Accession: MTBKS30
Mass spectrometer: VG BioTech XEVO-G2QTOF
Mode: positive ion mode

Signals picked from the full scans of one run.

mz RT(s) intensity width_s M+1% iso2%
1201.484 338 6.8e2 1 - -
719.327 338 1.0e3 2 45 -
167.143 338 6.2e2 3 - -
506.303 339 8.2e2 2 33 -
283.166 339 7.2e2 2 - -
594.246 339 6.6e2 3 - -
471.274 339 2.2e3 3 - -
203.180 339 1.7e3 5 - -
255.212 339 1.1e3 3 - -
719.321 339 9.6e2 2 - -
436.250 339 6.7e2 1 - -
534.342 339 6.4e2 1 - -
435.253 339 2.2e3 3 - -
643.269 339 6.3e2 1 - -
451.253 339 1.4e3 1 - -
273.222 339 6.6e2 1 - -
405.278 339 1.6e3 2 - -
483.310 339 1.0e3 2 - -
221.190 339 1.1e3 3 - -
469.248 339 1.1e3 2 - -
267.176 339 8.5e2 3 - -
722.354 339 6.2e2 2 - -
661.404 339 6.7e2 1 - -
722.341 340 9.5e2 1 - -
391.132 340 8.0e2 1 - -
594.301 340 6.6e2 1 - -
483.316 340 1.2e3 2 - -
483.305 340 1.0e3 1 - -
533.221 340 8.0e2 2 - -
444.321 340 1.1e3 1 21 -
553.187 340 6.2e2 1 - -
594.311 340 1.2e3 3 - -
444.317 340 1.2e3 3 20 -
467.247 340 1.1e3 2 - -
721.339 340 2.2e3 2 - -
205.072 340 2.0e3 3 - -
391.124 340 1.7e3 3 - -
111.021 340 9.0e2 4 - -
1236.571 341 2.1e3 2 - -
187.060 341 1.7e3 3 - -
